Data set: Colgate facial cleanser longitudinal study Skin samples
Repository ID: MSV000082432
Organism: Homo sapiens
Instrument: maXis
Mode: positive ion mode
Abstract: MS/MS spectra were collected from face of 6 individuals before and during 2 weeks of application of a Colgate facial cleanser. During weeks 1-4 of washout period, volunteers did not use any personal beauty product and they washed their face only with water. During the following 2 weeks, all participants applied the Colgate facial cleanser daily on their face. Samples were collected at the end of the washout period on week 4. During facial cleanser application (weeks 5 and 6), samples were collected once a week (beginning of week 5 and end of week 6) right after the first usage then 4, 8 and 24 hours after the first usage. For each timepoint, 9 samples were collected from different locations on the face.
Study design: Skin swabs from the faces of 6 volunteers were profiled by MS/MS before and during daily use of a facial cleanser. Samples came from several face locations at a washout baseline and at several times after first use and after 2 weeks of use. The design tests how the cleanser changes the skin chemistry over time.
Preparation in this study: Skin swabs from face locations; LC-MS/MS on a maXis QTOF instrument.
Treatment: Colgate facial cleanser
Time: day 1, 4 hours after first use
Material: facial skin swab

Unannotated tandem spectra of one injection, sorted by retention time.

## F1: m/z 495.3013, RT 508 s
{83.082, 20}
{121.106, 31}
{125.099, 27}
{139.105, 21}
{149.055, 51}
{151.116, 22}
{152.059, 17}
{159.107, 17}
{175.113, 22}
{179.103, 22}
{189.085, 17}
{191.109, 27}
{199.185, 29}
{207.177, 32}
{209.115, 39}
{211.129, 18}
{226.210, 26}
{237.131, 24}
{237.158, 18}
{239.155, 40}
{257.247, 18}
{265.112, 20}
{267.193, 27}
{269.241, 20}
{270.213, 22}
{293.163, 18}
{302.243, 28}
{332.235, 31}
{364.357, 15}
{475.379, 44}
{492.384, 51}
{493.229, 23}
{493.344, 25}
{493.382, 161}
{493.458, 18}
{495.300, 999}

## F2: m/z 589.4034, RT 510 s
{99.080, 29}
{108.084, 24}
{109.103, 33}
{135.115, 18}
{161.078, 21}
{167.145, 32}
{227.179, 20}
{255.230, 25}
{269.040, 31}
{275.164, 20}
{280.208, 30}
{290.213, 26}
{293.218, 20}
{308.199, 19}
{309.216, 28}
{310.305, 18}
{315.151, 19}
{327.333, 43}
{331.151, 29}
{331.185, 20}
{331.244, 19}
{333.167, 173}
{334.217, 27}
{338.118, 23}
{363.208, 23}
{430.266, 19}
{432.302, 20}
{464.322, 28}
{504.285, 22}
{533.423, 26}
{586.417, 21}
{587.411, 119}
{587.464, 19}
{587.506, 18}
{587.554, 24}
{589.406, 999}

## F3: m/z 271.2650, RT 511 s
{97.066, 181}
{97.103, 175}
{123.117, 68}
{125.102, 163}
{151.147, 93}
{153.123, 133}
{187.168, 72}
{230.220, 107}
{231.124, 99}
{240.230, 101}
{243.230, 999}
{244.239, 103}
{245.243, 111}
{257.884, 50}
{261.241, 143}
{262.230, 93}

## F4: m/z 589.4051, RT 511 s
{144.108, 51}
{165.123, 29}
{173.114, 42}
{174.134, 35}
{178.083, 48}
{183.103, 55}
{189.136, 54}
{191.105, 37}
{208.148, 32}
{209.122, 44}
{235.155, 59}
{263.164, 48}
{265.176, 43}
{271.090, 51}
{281.245, 48}
{307.188, 220}
{307.221, 57}
{310.306, 64}
{315.158, 33}
{333.164, 119}
{335.187, 41}
{337.196, 41}
{347.188, 37}
{377.294, 46}
{388.247, 33}
{447.176, 34}
{456.362, 31}
{491.375, 30}
{528.374, 34}
{531.356, 30}
{531.438, 29}
{532.403, 34}
{545.407, 37}
{552.440, 82}
{587.389, 173}
{589.407, 999}

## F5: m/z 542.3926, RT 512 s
{81.029, 160}
{95.051, 192}
{115.111, 853}
{117.091, 999}
{125.097, 120}
{151.109, 133}
{173.153, 939}
{175.133, 239}
{199.099, 120}
{203.134, 111}
{212.144, 120}
{220.146, 147}
{227.129, 113}
{232.207, 197}
{233.175, 374}
{234.177, 116}
{239.221, 155}
{243.174, 126}
{249.185, 126}
{251.188, 123}
{255.153, 110}
{259.157, 153}
{261.144, 238}
{271.261, 116}
{272.191, 128}
{291.214, 125}
{307.252, 307}
{311.226, 123}
{348.266, 131}
{387.267, 192}
{407.299, 138}
{485.355, 180}
{486.348, 133}
{507.444, 135}
{523.397, 216}
{537.256, 141}

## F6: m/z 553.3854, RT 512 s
{95.086, 437}
{115.107, 254}
{123.116, 299}
{139.110, 312}
{155.108, 281}
{159.115, 277}
{161.137, 281}
{193.122, 352}
{205.084, 245}
{207.144, 522}
{229.186, 277}
{239.129, 277}
{241.193, 277}
{243.191, 241}
{251.132, 312}
{267.157, 303}
{273.163, 268}
{276.237, 263}
{277.181, 259}
{295.193, 281}
{296.292, 437}
{297.292, 236}
{298.279, 285}
{307.154, 263}
{325.138, 241}
{342.311, 317}
{389.256, 299}
{499.406, 245}
{513.298, 263}
{516.467, 334}
{534.401, 294}
{550.625, 526}
{550.660, 343}
{551.315, 303}
{551.418, 776}
{553.379, 999}

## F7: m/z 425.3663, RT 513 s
{95.047, 153}
{97.100, 147}
{105.068, 164}
{109.099, 151}
{111.043, 117}
{119.087, 130}
{123.119, 134}
{125.093, 283}
{139.080, 136}
{143.107, 258}
{147.116, 258}
{159.121, 149}
{160.104, 138}
{165.134, 296}
{175.126, 132}
{177.164, 136}
{191.177, 228}
{199.148, 128}
{201.162, 260}
{205.191, 138}
{215.179, 132}
{219.201, 138}
{247.242, 407}
{258.231, 138}
{265.248, 701}
{283.042, 143}
{285.113, 153}
{315.281, 121}
{327.305, 138}
{331.194, 141}
{367.205, 166}
{389.354, 119}
{407.353, 957}
{408.356, 420}
{423.324, 577}
{425.366, 999}

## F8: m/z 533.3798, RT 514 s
{95.082, 41}
{97.103, 43}
{113.060, 30}
{115.074, 32}
{115.115, 38}
{133.083, 32}
{135.115, 33}
{147.115, 34}
{173.155, 41}
{174.099, 37}
{175.132, 62}
{184.136, 49}
{193.111, 36}
{205.187, 31}
{235.179, 35}
{246.227, 33}
{249.111, 71}
{249.190, 48}
{251.123, 29}
{259.145, 29}
{261.185, 35}
{263.183, 39}
{267.139, 35}
{277.183, 46}
{278.254, 46}
{279.161, 80}
{282.297, 52}
{283.174, 29}
{307.252, 35}
{311.202, 31}
{346.242, 31}
{377.181, 32}
{494.418, 38}
{530.374, 40}
{531.372, 93}
{533.380, 999}

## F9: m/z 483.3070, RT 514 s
{125.095, 80}
{153.093, 93}
{159.076, 69}
{165.088, 44}
{165.125, 29}
{180.108, 69}
{183.136, 63}
{193.121, 60}
{203.130, 121}
{219.204, 49}
{225.101, 47}
{231.051, 50}
{243.154, 51}
{245.165, 58}
{283.172, 28}
{295.309, 33}
{298.247, 58}
{309.310, 33}
{352.306, 33}
{373.317, 43}
{381.679, 28}
{407.245, 51}
{407.355, 58}
{423.276, 19}
{427.334, 37}
{438.365, 50}
{448.381, 57}
{463.333, 55}
{465.358, 32}
{466.386, 45}
{480.502, 18}
{481.261, 84}
{481.349, 74}
{481.399, 51}
{481.538, 30}
{483.309, 999}

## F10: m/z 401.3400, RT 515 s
{97.064, 143}
{98.073, 177}
{108.091, 218}
{109.102, 127}
{135.121, 116}
{136.120, 160}
{147.109, 75}
{149.127, 147}
{155.114, 177}
{159.077, 100}
{163.073, 81}
{164.076, 112}
{171.136, 96}
{173.071, 139}
{175.157, 123}
{181.123, 110}
{187.071, 129}
{189.172, 85}
{199.075, 135}
{219.226, 137}
{254.202, 64}
{259.237, 62}
{273.253, 187}
{299.315, 89}
{352.401, 71}
{365.201, 131}
{373.339, 87}
{381.347, 56}
{382.417, 154}
{383.399, 108}
{384.352, 129}
{399.196, 199}
{399.228, 123}
{399.252, 160}
{399.320, 293}
{401.345, 999}

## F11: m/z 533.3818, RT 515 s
{99.044, 27}
{111.082, 41}
{121.061, 26}
{133.081, 25}
{163.118, 28}
{195.139, 31}
{211.088, 27}
{223.212, 30}
{229.141, 26}
{230.145, 38}
{233.118, 48}
{235.131, 25}
{236.239, 26}
{241.160, 27}
{243.211, 34}
{253.188, 32}
{259.172, 44}
{263.236, 66}
{276.133, 32}
{277.223, 36}
{278.251, 69}
{295.190, 27}
{297.252, 26}
{298.265, 27}
{308.221, 30}
{318.219, 33}
{320.310, 25}
{328.278, 25}
{337.103, 26}
{352.306, 28}
{354.320, 28}
{443.861, 28}
{530.408, 25}
{531.373, 67}
{531.408, 47}
{533.380, 999}

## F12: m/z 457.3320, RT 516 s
{123.116, 809}
{139.075, 404}
{141.093, 322}
{165.130, 421}
{175.116, 446}
{187.138, 512}
{201.091, 999}
{203.179, 570}
{217.192, 355}
{224.164, 372}
{235.212, 495}
{236.239, 437}
{257.187, 355}
{289.155, 396}
{329.308, 223}
{339.195, 289}
{367.262, 446}
{372.336, 446}
{437.365, 479}
{438.389, 495}
{439.364, 635}
{440.375, 281}
{455.345, 644}

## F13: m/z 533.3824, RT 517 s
{97.102, 12}
{112.126, 12}
{127.106, 13}
{133.099, 13}
{147.081, 12}
{149.095, 14}
{167.104, 14}
{181.128, 12}
{199.156, 12}
{215.186, 11}
{218.134, 12}
{220.144, 14}
{223.086, 14}
{231.198, 22}
{237.223, 13}
{242.164, 11}
{245.147, 14}
{251.254, 18}
{255.132, 12}
{258.082, 17}
{263.243, 22}
{264.244, 11}
{277.189, 14}
{280.241, 13}
{280.267, 21}
{281.301, 11}
{293.177, 12}
{296.259, 43}
{322.204, 14}
{420.236, 16}
{433.315, 14}
{515.326, 15}
{517.383, 13}
{531.396, 35}
{531.448, 18}
{533.383, 999}

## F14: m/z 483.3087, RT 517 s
{101.060, 25}
{153.086, 24}
{153.127, 22}
{179.109, 25}
{181.125, 31}
{183.144, 18}
{185.080, 53}
{187.128, 16}
{189.162, 18}
{192.182, 28}
{201.204, 21}
{212.159, 18}
{229.150, 29}
{237.217, 18}
{247.235, 32}
{255.224, 21}
{281.251, 44}
{299.150, 19}
{305.202, 19}
{309.276, 19}
{309.315, 20}
{312.276, 28}
{348.287, 21}
{351.335, 38}
{441.381, 28}
{444.362, 18}
{451.419, 17}
{463.384, 21}
{464.315, 27}
{465.414, 16}
{467.396, 34}
{479.383, 26}
{480.402, 21}
{481.232, 30}
{481.362, 42}
{483.309, 999}

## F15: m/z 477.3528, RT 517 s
{123.112, 69}
{149.133, 77}
{159.114, 67}
{163.077, 89}
{181.154, 58}
{193.133, 98}
{195.100, 95}
{199.133, 65}
{209.121, 91}
{221.145, 58}
{223.157, 74}
{223.204, 39}
{231.180, 105}
{239.147, 77}
{251.042, 63}
{255.155, 70}
{255.241, 145}
{269.177, 62}
{270.095, 65}
{273.179, 61}
{281.259, 65}
{295.271, 121}
{297.311, 47}
{363.177, 129}
{373.233, 43}
{379.332, 59}
{401.341, 44}
{405.321, 58}
{406.271, 54}
{433.434, 55}
{434.115, 50}
{459.382, 51}
{462.418, 72}
{462.468, 47}
{475.384, 113}
{477.350, 999}

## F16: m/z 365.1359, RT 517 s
{101.073, 133}
{125.130, 99}
{227.197, 94}
{229.190, 106}
{263.161, 85}
{265.103, 101}
{265.130, 86}
{283.192, 93}
{303.324, 72}
{319.236, 93}
{321.318, 101}
{326.344, 94}
{327.221, 62}
{335.325, 48}
{348.287, 64}
{349.236, 85}
{349.310, 54}
{363.207, 115}
{363.256, 34}
{365.139, 999}

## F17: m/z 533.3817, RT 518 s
{123.046, 17}
{157.094, 24}
{161.136, 18}
{163.142, 24}
{191.182, 26}
{199.130, 18}
{207.104, 38}
{207.153, 31}
{211.172, 16}
{215.186, 18}
{235.129, 20}
{247.123, 19}
{262.253, 16}
{269.143, 21}
{269.248, 24}
{275.129, 30}
{280.265, 46}
{282.281, 60}
{285.147, 18}
{285.194, 23}
{293.283, 18}
{296.259, 77}
{297.274, 20}
{298.272, 18}
{313.279, 17}
{331.221, 19}
{345.199, 19}
{346.204, 22}
{369.218, 19}
{375.223, 18}
{516.472, 22}
{517.486, 30}
{531.333, 27}
{531.376, 50}
{531.433, 25}
{533.380, 999}

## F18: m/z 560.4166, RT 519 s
{95.088, 64}
{97.103, 54}
{99.080, 144}
{115.075, 162}
{115.111, 545}
{116.116, 115}
{117.090, 999}
{118.095, 107}
{121.102, 46}
{131.104, 37}
{161.142, 49}
{169.103, 49}
{173.118, 50}
{173.154, 528}
{175.133, 579}
{176.136, 118}
{177.142, 56}
{189.163, 53}
{194.132, 42}
{209.123, 51}
{215.171, 40}
{231.198, 37}
{232.187, 40}
{233.179, 441}
{234.173, 109}
{261.024, 36}
{265.180, 42}
{277.178, 53}
{291.217, 128}
{309.232, 48}
{349.281, 57}
{407.294, 128}
{557.385, 46}
{558.385, 73}
{558.437, 37}
{558.501, 39}

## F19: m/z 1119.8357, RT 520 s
{115.070, 100}
{115.113, 139}
{117.088, 324}
{159.137, 107}
{169.128, 102}
{173.153, 999}
{174.153, 215}
{175.124, 136}
{177.105, 80}
{179.101, 73}
{191.162, 287}
{193.129, 123}
{195.154, 112}
{231.195, 505}
{232.196, 102}
{234.181, 85}
{249.207, 154}
{250.087, 99}
{282.996, 74}
{289.238, 325}
{290.248, 108}
{293.231, 119}
{307.212, 82}
{347.276, 188}
{349.271, 84}
{405.328, 139}
{407.292, 118}
{423.343, 122}
{481.375, 75}
{501.351, 96}
{521.389, 89}
{639.470, 130}
{649.378, 84}
{691.384, 110}
{695.590, 91}
{1036.980, 73}

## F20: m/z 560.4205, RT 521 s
{99.079, 36}
{101.095, 139}
{115.077, 80}
{115.111, 597}
{117.091, 999}
{118.092, 89}
{125.058, 37}
{135.102, 31}
{173.152, 547}
{174.154, 70}
{175.133, 603}
{176.132, 58}
{187.144, 38}
{195.171, 30}
{204.141, 35}
{231.171, 34}
{231.197, 49}
{233.174, 361}
{234.175, 30}
{250.152, 28}
{254.251, 38}
{255.088, 34}
{261.152, 31}
{268.267, 44}
{282.201, 36}
{289.178, 41}
{291.216, 274}
{305.163, 30}
{349.252, 89}
{428.335, 36}
{446.339, 41}
{465.345, 70}
{505.489, 33}
{541.411, 32}
{557.398, 44}
{558.418, 38}

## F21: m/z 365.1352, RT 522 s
{95.087, 201}
{117.090, 125}
{137.059, 189}
{139.153, 121}
{141.129, 142}
{151.074, 95}
{167.036, 89}
{269.250, 98}
{283.263, 55}
{304.150, 91}
{320.178, 78}
{363.179, 159}
{363.305, 81}
{365.139, 999}

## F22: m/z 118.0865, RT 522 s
{100.111, 196}
{118.087, 999}

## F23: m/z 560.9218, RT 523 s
{96.052, 65}
{101.095, 146}
{115.074, 189}
{115.110, 716}
{116.115, 68}
{117.091, 933}
{118.097, 74}
{119.099, 74}
{129.090, 71}
{163.110, 63}
{171.136, 101}
{173.153, 999}
{175.134, 870}
{191.125, 102}
{209.125, 92}
{233.179, 342}
{234.187, 90}
{244.164, 89}
{249.150, 72}
{260.160, 80}
{279.156, 71}
{291.222, 271}
{297.236, 81}
{303.164, 79}
{304.161, 72}
{307.188, 100}
{349.269, 115}
{407.295, 107}
{415.320, 93}
{419.344, 83}
{451.488, 68}
{474.370, 67}
{523.386, 112}
{558.363, 69}
{558.412, 94}
{559.383, 287}

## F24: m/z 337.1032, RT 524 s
{97.095, 44}
{107.089, 40}
{115.081, 15}
{123.112, 63}
{124.087, 39}
{135.115, 63}
{151.072, 61}
{153.086, 60}
{167.146, 75}
{191.181, 66}
{202.997, 56}
{209.190, 52}
{237.228, 60}
{239.091, 43}
{265.249, 30}
{290.253, 42}
{292.199, 42}
{295.069, 20}
{296.156, 30}
{303.191, 39}
{319.318, 47}
{321.311, 67}
{322.305, 27}
{323.842, 15}
{335.183, 45}
{335.263, 57}
{335.326, 64}
{337.103, 999}

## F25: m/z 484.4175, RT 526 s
{93.070, 146}
{109.062, 169}
{127.077, 99}
{135.110, 177}
{137.136, 200}
{139.109, 133}
{147.079, 174}
{166.052, 185}
{167.109, 156}
{168.106, 161}
{171.118, 135}
{191.070, 195}
{191.137, 107}
{191.183, 258}
{193.129, 101}
{214.223, 127}
{215.128, 117}
{217.192, 143}
{226.210, 148}
{229.143, 96}
{250.247, 96}
{264.271, 101}
{339.304, 172}
{367.190, 104}
{379.187, 107}
{399.252, 114}
{427.348, 112}
{441.025, 104}
{441.297, 232}
{443.393, 107}
{451.379, 107}
{464.444, 161}
{465.403, 112}
{481.240, 229}
{482.303, 107}
{484.413, 999}

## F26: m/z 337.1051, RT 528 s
{111.082, 47}
{114.094, 53}
{125.099, 64}
{125.132, 50}
{165.163, 77}
{177.141, 83}
{181.082, 24}
{195.174, 13}
{203.177, 31}
{235.239, 48}
{240.230, 38}
{282.264, 18}
{289.193, 48}
{303.297, 61}
{319.221, 43}
{321.320, 41}
{335.181, 35}
{335.205, 38}
{335.326, 31}
{337.106, 999}

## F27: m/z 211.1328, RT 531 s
{99.042, 758}
{102.059, 255}
{102.914, 36}
{107.083, 144}
{151.094, 335}
{175.111, 213}
{184.104, 149}
{193.120, 999}
{194.119, 113}

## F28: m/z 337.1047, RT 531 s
{125.096, 49}
{139.160, 16}
{149.134, 58}
{152.064, 67}
{153.124, 55}
{185.183, 47}
{265.251, 81}
{275.111, 51}
{281.131, 41}
{303.190, 59}
{321.321, 319}
{335.141, 75}
{335.180, 62}
{335.224, 102}
{337.106, 999}

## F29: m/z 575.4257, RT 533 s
{84.043, 111}
{117.090, 142}
{163.110, 261}
{169.108, 104}
{173.100, 168}
{175.127, 97}
{176.111, 93}
{204.185, 106}
{241.217, 133}
{251.201, 121}
{255.223, 225}
{256.192, 153}
{264.235, 124}
{277.177, 130}
{280.261, 155}
{293.124, 100}
{293.178, 106}
{302.174, 91}
{303.183, 91}
{317.174, 243}
{319.188, 800}
{320.190, 248}
{321.191, 203}
{324.291, 122}
{343.225, 113}
{348.284, 104}
{459.374, 95}
{501.396, 113}
{519.409, 106}
{530.325, 108}
{537.501, 91}
{560.396, 93}
{561.429, 91}
{572.452, 137}
{573.413, 183}
{575.419, 999}

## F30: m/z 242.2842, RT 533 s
{121.099, 115}
{164.111, 109}
{175.893, 50}
{177.125, 54}
{205.115, 39}
{205.188, 111}
{242.281, 999}

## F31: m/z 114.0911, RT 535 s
{114.055, 369}
{114.091, 999}
{114.511, 49}

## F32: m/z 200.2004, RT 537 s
{126.098, 133}
{155.977, 142}
{175.105, 182}
{183.064, 156}
{200.199, 999}

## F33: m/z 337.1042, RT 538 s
{97.098, 127}
{124.089, 148}
{128.116, 164}
{149.136, 273}
{166.120, 101}
{179.143, 127}
{199.168, 78}
{207.205, 127}
{209.074, 198}
{246.100, 101}
{273.905, 44}
{274.260, 216}
{279.165, 193}
{291.266, 325}
{299.091, 182}
{303.203, 31}
{303.301, 112}
{319.215, 135}
{320.183, 112}
{321.315, 336}
{322.314, 177}
{335.172, 172}
{335.217, 34}
{335.246, 130}
{337.104, 999}

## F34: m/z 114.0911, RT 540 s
{113.074, 135}
{114.052, 75}
{114.061, 77}
{114.091, 999}

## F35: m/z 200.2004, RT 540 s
{169.084, 239}
{200.200, 999}

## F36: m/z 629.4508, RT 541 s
{81.032, 97}
{99.082, 34}
{101.097, 79}
{115.111, 672}
{116.116, 62}
{117.091, 455}
{159.138, 73}
{173.153, 999}
{174.158, 120}
{175.132, 485}
{176.135, 39}
{185.134, 99}
{214.154, 149}
{215.159, 33}
{231.196, 286}
{233.174, 324}
{243.179, 115}
{249.206, 43}
{255.152, 40}
{272.195, 92}
{289.236, 92}
{291.215, 103}
{301.220, 40}
{311.216, 38}
{349.258, 100}
{369.260, 60}
{371.242, 56}
{387.273, 42}
{407.297, 43}
{411.364, 76}
{427.309, 43}
{429.283, 64}
{445.319, 45}
{465.342, 41}
{485.340, 39}
{487.326, 65}

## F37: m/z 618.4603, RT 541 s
{77.061, 41}
{97.067, 40}
{99.080, 45}
{101.094, 104}
{102.100, 35}
{115.076, 98}
{115.112, 757}
{116.115, 60}
{117.090, 928}
{118.094, 71}
{159.139, 49}
{160.143, 43}
{173.153, 999}
{174.157, 220}
{175.133, 852}
{176.134, 74}
{177.135, 42}
{191.159, 45}
{231.194, 189}
{233.175, 635}
{234.178, 122}
{291.217, 238}
{291.936, 38}
{301.187, 39}
{307.248, 51}
{349.263, 225}
{350.283, 44}
{367.269, 37}
{407.304, 90}
{408.307, 58}
{413.986, 37}
{425.308, 68}
{523.388, 37}
{540.006, 53}
{541.427, 39}
{615.461, 37}

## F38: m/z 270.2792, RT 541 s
{125.131, 102}
{139.147, 177}
{175.109, 41}
{213.158, 64}
{214.129, 75}
{227.147, 60}
{237.183, 22}
{251.193, 81}
{254.178, 80}
{270.282, 999}

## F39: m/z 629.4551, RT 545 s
{81.030, 76}
{115.077, 62}
{115.111, 767}
{117.091, 406}
{124.087, 52}
{157.122, 50}
{173.153, 999}
{174.159, 41}
{175.133, 311}
{176.137, 111}
{185.134, 107}
{214.156, 90}
{221.157, 42}
{231.195, 290}
{232.196, 71}
{233.175, 446}
{234.185, 71}
{251.182, 53}
{253.225, 56}
{255.156, 90}
{289.239, 42}
{291.214, 105}
{292.230, 47}
{301.209, 45}
{323.288, 57}
{324.294, 48}
{347.280, 54}
{349.256, 60}
{387.236, 56}
{429.290, 57}
{443.284, 41}
{445.321, 91}
{485.338, 44}
{487.321, 60}
{544.370, 44}
{581.435, 56}

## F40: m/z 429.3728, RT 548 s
{81.070, 73}
{95.089, 120}
{113.127, 108}
{123.080, 129}
{124.086, 100}
{144.114, 108}
{159.116, 159}
{160.086, 70}
{160.120, 169}
{163.112, 75}
{165.093, 655}
{166.094, 108}
{167.100, 86}
{173.122, 80}
{175.111, 87}
{177.092, 96}
{189.128, 94}
{191.141, 86}
{201.127, 86}
{203.131, 320}
{204.142, 54}
{221.110, 77}
{229.158, 108}
{239.178, 105}
{243.176, 75}
{261.182, 47}
{290.220, 101}
{297.243, 87}
{304.157, 98}
{307.157, 73}
{315.255, 77}
{360.297, 80}
{411.366, 52}
{411.389, 59}
{427.306, 56}
{429.378, 999}
